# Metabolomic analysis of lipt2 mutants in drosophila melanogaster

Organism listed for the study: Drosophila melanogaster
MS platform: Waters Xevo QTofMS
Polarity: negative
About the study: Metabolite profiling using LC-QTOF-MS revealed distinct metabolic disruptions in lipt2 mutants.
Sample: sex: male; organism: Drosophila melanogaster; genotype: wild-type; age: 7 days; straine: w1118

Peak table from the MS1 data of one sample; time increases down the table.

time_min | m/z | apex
11.38 | 157.994 | 3.1e1
11.38 | 102.953 | 1.1e1
11.38 | 224.987 | 7.1e0
11.38 | 324.915 | 2.0e0
11.40 | 255.830 | 7.1e0
11.40 | 104.954 | 6.1e0
11.41 | 128.959 | 3.4e1
11.41 | 118.931 | 2.2e1
11.41 | 244.155 | 1.3e1
11.41 | 131.038 | 4.4e0
11.41 | 96.044 | 2.0e0
11.42 | 217.049 | 2.8e1
11.42 | 117.021 | 6.1e0
11.43 | 87.043 | 1.1e1
11.43 | 191.089 | 8.1e0
11.43 | 87.009 | 7.1e0
11.43 | 143.072 | 5.1e0
11.43 | 182.837 | 2.0e0
11.44 | 184.066 | 1.1e1
11.44 | 87.047 | 1.1e1
11.44 | 60.019 | 6.2e0
11.45 | 169.051 | 1.4e1
11.45 | 118.972 | 1.3e1
11.45 | 165.014 | 1.1e1
11.45 | 272.109 | 8.1e0
11.45 | 96.963 | 5.4e0
11.47 | 255.068 | 1.5e1
11.47 | 112.895 | 6.1e0
11.48 | 131.069 | 6.1e0
11.48 | 594.881 | 6.1e0
11.49 | 207.839 | 3.0e0
11.49 | 296.186 | 2.0e0
11.50 | 134.896 | 1.7e1
11.50 | 618.920 | 1.5e1
11.50 | 92.932 | 1.1e1
11.50 | 201.104 | 8.1e0
11.50 | 151.064 | 4.1e0
11.51 | 527.975 | 3.5e1
11.51 | 136.893 | 9.1e0
11.51 | 545.934 | 8.1e0
11.51 | 125.045 | 8.1e0
11.51 | 352.943 | 6.1e0
11.51 | 639.880 | 4.1e0
11.52 | 202.093 | 2.2e1
11.52 | 143.033 | 1.5e1
11.52 | 240.121 | 1.2e1
11.52 | 601.898 | 6.1e0
11.52 | 296.186 | 2.0e0
11.54 | 200.098 | 1.9e1
11.54 | 581.903 | 1.8e1
11.54 | 160.848 | 6.1e0
11.55 | 176.102 | 2.7e0
11.56 | 102.960 | 1.5e1
11.56 | 144.973 | 1.4e1
11.56 | 145.087 | 1.3e1
11.57 | 112.896 | 6.1e0
11.57 | 98.936 | 3.0e0
11.58 | 186.075 | 4.1e0
11.59 | 116.970 | 2.6e1
11.59 | 129.019 | 1.0e1
11.61 | 171.066 | 3.7e1
11.61 | 191.091 | 1.2e1
11.61 | 121.027 | 6.1e0
11.61 | 278.117 | 6.1e0
11.61 | 353.149 | 3.0e0
11.62 | 244.157 | 1.4e1
11.62 | 116.926 | 9.1e0
11.62 | 143.980 | 8.1e0
11.62 | 85.028 | 4.1e0
11.63 | 99.046 | 1.1e1
11.63 | 101.932 | 9.1e0
11.63 | 154.088 | 8.1e0
11.63 | 336.964 | 7.1e0
11.63 | 112.042 | 3.0e0
11.63 | 143.463 | 2.0e0
11.64 | 142.020 | 2.3e1
11.64 | 118.931 | 2.1e1
11.64 | 219.044 | 1.5e1
11.64 | 182.127 | 3.0e0
11.65 | 112.984 | 2.5e1
11.65 | 87.010 | 8.1e0
11.67 | 349.192 | 1.4e1
11.67 | 199.810 | 1.3e1
11.67 | 120.927 | 1.0e1
11.68 | 125.049 | 1.1e1
11.68 | 169.055 | 1.0e1
11.68 | 115.049 | 3.0e0
11.69 | 119.035 | 2.6e1
11.69 | 175.098 | 2.5e1
11.69 | 280.132 | 1.8e1
11.69 | 134.943 | 1.6e1
11.69 | 102.955 | 1.2e1
11.69 | 281.128 | 4.1e0
11.70 | 709.765 | 1.6e1
11.70 | 143.035 | 1.4e1
11.70 | 60.020 | 6.1e0
11.70 | 223.019 | 5.6e0
11.70 | 189.071 | 3.0e0
11.71 | 112.986 | 3.1e1
11.72 | 727.768 | 6.4e0
11.74 | 135.046 | 2.5e1
11.74 | 260.118 | 5.1e0
11.75 | 115.009 | 5.4e0
11.75 | 73.031 | 4.1e0
11.75 | 142.310 | 3.8e0
11.76 | 155.071 | 3.2e1
11.76 | 135.043 | 2.2e1
11.76 | 117.020 | 1.4e1
11.76 | 199.801 | 6.1e0
11.77 | 108.904 | 2.8e1
11.77 | 144.976 | 2.0e1
11.78 | 105.021 | 6.1e0
11.78 | 103.038 | 4.1e0
11.79 | 134.945 | 1.2e1
11.79 | 340.141 | 6.1e0
11.79 | 201.114 | 4.1e0
11.79 | 114.019 | 3.7e0
11.81 | 142.022 | 2.3e1
11.81 | 118.930 | 1.8e1
11.82 | 158.090 | 6.2e0
11.84 | 171.064 | 1.1e1
11.84 | 254.963 | 1.1e1
11.84 | 96.964 | 1.0e1
11.84 | 114.997 | 9.2e0
11.84 | 352.950 | 8.1e0
11.85 | 143.028 | 1.8e1
11.86 | 200.096 | 1.9e1
11.86 | 282.124 | 7.1e0
11.86 | 101.026 | 5.1e0
11.86 | 197.078 | 2.9e0
11.87 | 217.005 | 1.2e1
11.87 | 238.996 | 1.0e1
11.89 | 110.901 | 2.0e1
11.90 | 125.047 | 1.0e1
11.90 | 87.007 | 8.1e0
11.91 | 202.095 | 1.4e1
11.91 | 121.027 | 6.1e0
11.91 | 112.898 | 4.9e0
11.92 | 108.901 | 2.3e1
11.92 | 239.101 | 2.2e1
11.92 | 87.047 | 1.9e1
11.92 | 120.930 | 1.0e1
11.92 | 219.045 | 9.1e0
11.92 | 154.085 | 9.1e0
11.92 | 241.103 | 7.1e0
11.92 | 129.013 | 6.2e0
11.94 | 199.807 | 6.1e0
11.96 | 128.960 | 3.8e1
11.96 | 102.958 | 1.3e1
11.96 | 161.083 | 6.4e0
11.96 | 73.032 | 2.0e0
11.97 | 254.970 | 7.1e0
11.97 | 117.023 | 6.4e0
11.97 | 124.045 | 3.0e0
11.98 | 116.974 | 2.9e1
11.98 | 101.937 | 1.0e1
11.98 | 92.928 | 9.1e0
11.98 | 214.110 | 6.1e0
12.00 | 157.994 | 2.8e1
12.00 | 169.049 | 1.3e1
12.00 | 74.943 | 1.0e1
12.00 | 165.018 | 1.0e1
12.01 | 815.432 | 3.5e1
12.01 | 283.097 | 1.5e1
12.01 | 94.928 | 6.1e0
12.01 | 162.986 | 5.1e0
12.01 | 233.153 | 3.0e0
12.03 | 155.072 | 3.3e1
12.03 | 219.047 | 1.4e1
12.04 | 336.969 | 8.1e0
12.04 | 272.118 | 5.1e0
12.04 | 142.281 | 2.0e0
12.05 | 238.988 | 9.1e0
12.06 | 195.811 | 9.1e0
12.06 | 78.922 | 2.0e0
12.07 | 119.034 | 2.9e1
12.07 | 160.000 | 5.7e0
12.07 | 224.978 | 4.1e0
12.09 | 144.973 | 1.5e1
12.09 | 111.080 | 1.3e1
12.09 | 115.044 | 8.1e0
12.09 | 282.138 | 6.1e0
12.09 | 71.019 | 3.0e0
12.10 | 108.903 | 2.6e1
12.10 | 134.942 | 1.4e1
12.10 | 134.891 | 7.1e0
12.10 | 199.801 | 4.1e0
12.11 | 202.096 | 1.5e1
12.12 | 194.120 | 1.7e1
12.12 | 131.944 | 9.1e0
12.12 | 73.031 | 5.1e0
12.12 | 132.867 | 4.1e0
12.12 | 153.860 | 4.1e0
12.12 | 182.846 | 2.0e0
12.13 | 142.019 | 2.5e1
12.13 | 173.083 | 1.2e1
12.14 | 116.970 | 2.5e1
12.14 | 155.069 | 2.4e1
12.16 | 94.928 | 6.6e0
12.16 | 98.943 | 6.1e0
